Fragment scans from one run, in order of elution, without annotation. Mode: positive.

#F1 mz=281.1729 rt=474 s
# ProductMz  Relative
263.173  100
245.243  16
221.054  14
264.330  10
253.204  8
219.172  6
169.127  6
203.197  5
135.103  5
279.075  5
207.247  5
143.125  5
165.153  5
205.110  4
225.114  4
235.275  4
121.118  4
146.991  4

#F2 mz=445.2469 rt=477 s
# ProductMz  Relative
429.191  100
427.151  83
436.875  25
428.263  24
385.023  20
303.217  19
360.081  16
329.090  14
388.900  13
307.221  13
387.061  11
309.204  10
215.243  10
401.168  10
333.003  9
363.428  9
383.741  8
399.127  8

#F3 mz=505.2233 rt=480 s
# ProductMz  Relative
488.283  100
449.222  52
487.175  43
445.147  31
463.343  22
447.098  21
387.406  16
448.257  14
489.487  13
355.439  13
443.878  11
473.239  11
420.688  10
419.982  10
461.877  9
282.939  9
461.060  9
108.041  9

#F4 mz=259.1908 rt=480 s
# ProductMz  Relative
140.032  100
105.034  86
135.117  84
172.051  79
119.163  76

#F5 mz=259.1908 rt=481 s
# ProductMz  Relative
241.164  100
242.140  51
147.003  26
231.254  24
185.224  23
217.060  21
227.167  20
199.178  14
203.049  12
129.109  10
171.046  9
175.142  8
159.033  8
201.130  7
229.102  7
119.009  7
169.045  6
217.915  6

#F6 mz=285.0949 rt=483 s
# ProductMz  Relative
267.242  100
269.050  63
239.035  41
268.168  35
257.090  32
243.175  31
229.065  22
253.234  18
222.947  14
225.206  14
240.182  12
265.213  10
226.959  10
187.213  10
177.170  8
147.124  8
250.257  8
113.980  7

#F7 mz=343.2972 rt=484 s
# ProductMz  Relative
240.190  100
223.058  52
325.268  19
105.035  18
221.121  11
229.170  8
243.126  6
297.183  4
231.081  3
283.174  3
299.028  2
241.063  1
119.097  1
249.097  1
299.860  1

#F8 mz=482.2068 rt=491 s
# ProductMz  Relative
465.185  100
464.429  26
473.756  23
422.079  7
426.086  7
438.917  6
423.975  6
396.986  5
447.285  5
322.008  5
419.146  5
420.075  4
412.223  4
381.370  4
240.219  4
336.044  4
450.543  3
384.093  3

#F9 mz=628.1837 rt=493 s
# ProductMz  Relative
611.157  100
555.094  58
423.000  14
499.032  3

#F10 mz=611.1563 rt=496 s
# ProductMz  Relative
555.089  100
356.067  23
355.024  18
555.790  4
594.233  2
498.978  2
221.093  2
371.285  2
593.272  1
578.131  1
372.161  1
466.246  1
281.063  1
416.222  1

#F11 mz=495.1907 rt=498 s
# ProductMz  Relative
439.101  100
369.167  14
477.193  1
410.213  1
313.145  1
440.188  1

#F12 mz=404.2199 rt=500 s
# ProductMz  Relative
387.298  100
386.092  67
368.012  30
343.945  27
360.038  19
330.066  15
283.196  13
221.052  13
319.089  11
223.013  11
185.037  10
285.122  10
373.948  10
125.134  9
347.234  9
263.992  9
346.046  9
256.119  8

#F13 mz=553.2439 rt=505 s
# ProductMz  Relative
495.194  100
469.209  37
535.408  22
534.400  13
509.068  10
493.199  9
536.293  9
477.176  5
490.105  5
495.866  5
497.273  4
412.445  4
545.032  3
491.970  3
471.192  3
544.280  3
541.443  3
507.355  3

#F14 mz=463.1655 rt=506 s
# ProductMz  Relative
407.102  100
463.165  39
275.008  19
351.040  17
147.117  2

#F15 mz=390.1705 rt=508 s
# ProductMz  Relative
372.055  100
334.989  85
334.161  39
325.152  28
373.143  20
329.182  11
333.158  11
353.979  6
373.903  6
270.141  5
346.149  5
241.270  4
344.265  4
358.162  4
345.409  3
306.099  3
315.050  3
179.089  3

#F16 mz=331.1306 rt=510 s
# ProductMz  Relative
275.061  100
174.974  65
253.077  52
313.179  33
231.093  29
254.919  27
271.146  19
227.100  12
314.280  10
285.156  8
211.179  6
289.197  6
225.085  5
301.144  5
181.045  4
295.350  4
203.157  4
177.808  4

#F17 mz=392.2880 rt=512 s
# ProductMz  Relative
280.117  100
148.960  87
374.231  81
279.182  60
262.029  41
150.004  39
113.025  38
114.070  27
261.145  27
375.221  17
337.096  17
336.244  16
360.134  14
168.037  13
329.240  12
356.138  11
347.902  11
167.010  9

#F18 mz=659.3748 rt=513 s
# ProductMz  Relative
194.986  100
465.337  45
641.313  40
599.275  31
574.021  28
642.514  24
616.106  21
399.314  20
431.114  14
574.789  13
601.409  12
623.173  12
615.110  11
377.418  10
583.749  10
561.903  9
648.262  9
652.875  9

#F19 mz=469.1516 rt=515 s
# ProductMz  Relative
451.290  100
409.062  65
411.244  40
452.407  31
450.362  13
425.077  13
433.041  12
436.086  12
437.225  11
426.152  11
423.506  9
409.842  9
413.055  8
391.191  8
184.030  7
379.062  6
384.371  6
382.984  6

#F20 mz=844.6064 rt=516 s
# ProductMz  Relative
659.673  100
826.716  21
757.642  16
810.606  10
786.817  7
835.321  5
759.729  5
807.958  4
743.407  4
818.731  3
808.842  3
575.361  3
503.214  3
660.769  3
564.358  3
782.646  3
578.399  2
603.802  2

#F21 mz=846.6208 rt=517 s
# ProductMz  Relative
661.651  100
759.679  14
748.525  12
829.315  11
828.460  8
786.788  8
802.487  7
562.389  7
816.444  6
810.387  6
639.645  6
830.107  6
564.427  5
803.654  4
781.678  3
660.692  3
824.232  3
725.241  3

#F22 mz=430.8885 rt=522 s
# ProductMz  Relative
320.915  100
318.925  49
208.914  12
412.296  8
210.989  6
413.209  4
311.377  3
114.079  2
404.030  1
343.074  1
372.970  1

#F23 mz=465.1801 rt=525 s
# ProductMz  Relative
332.134  100
434.157  41
378.094  37
331.129  35
117.010  21
184.073  21
181.026  19
388.197  17
175.015  14
370.187  12
377.087  12
322.033  10
231.077  8
321.027  8
147.020  7
176.019  7
232.083  6
275.068  6

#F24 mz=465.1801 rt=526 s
# ProductMz  Relative
434.141  100
388.208  62
410.088  24
448.196  23
449.304  17
409.178  6
407.233  5
406.055  5
408.136  5
332.168  4
183.996  4
411.198  4
447.257  3
425.154  3
431.228  2
387.428  2
354.340  2
429.925  2

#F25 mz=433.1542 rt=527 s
# ProductMz  Relative
320.891  100
322.899  78
318.978  12
377.151  8
210.889  8
208.923  5
388.270  5
279.142  2
415.123  1
321.917  1
99.034  1
212.892  1
387.186  1

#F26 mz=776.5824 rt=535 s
# ProductMz  Relative
591.607  100
759.176  26
678.528  20
747.122  16
761.894  16
744.644  12
736.950  9
758.229  9
706.696  9
623.215  9
730.582  8
408.301  8
727.685  7
731.826  7
759.782  6
478.272  6
546.090  6
740.478  5

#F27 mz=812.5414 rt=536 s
# ProductMz  Relative
725.532  100
207.894  91
605.642  86
627.632  83
714.625  52
645.701  8
454.270  7
794.519  6
795.496  6
807.159  3
548.387  3
646.753  2
752.382  2
518.584  2
508.300  2
715.290  2
704.700  2
451.263  2

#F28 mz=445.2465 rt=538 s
# ProductMz  Relative
429.038  100
436.803  26
427.142  23
387.074  11
389.129  8
325.265  8
399.104  7
415.137  7
309.092  6
248.209  6
404.111  5
386.153  4
341.099  4
385.111  4
413.137  4
367.418  4
337.419  3
381.304  3

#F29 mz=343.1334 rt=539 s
# ProductMz  Relative
223.069  100
105.013  36
221.083  24
325.142  4
249.048  3

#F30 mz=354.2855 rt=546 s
# ProductMz  Relative
103.037  100
175.017  92
337.050  68
337.722  3
163.149  2
309.859  1
267.045  1
318.146  1

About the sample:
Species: Homo sapiens
Mass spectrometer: LTQ Orbitrap Velos
Extract: MPLEx chloroform/methanol, organic phase (lipids)
Time: 7 h
Material: cultured lung cells, lipid extract
Method: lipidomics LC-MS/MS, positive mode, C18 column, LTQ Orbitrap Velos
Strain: Calu-3
Treatment: mock infection
Project: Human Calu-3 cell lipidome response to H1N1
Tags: omics, lipidomics, H7N9
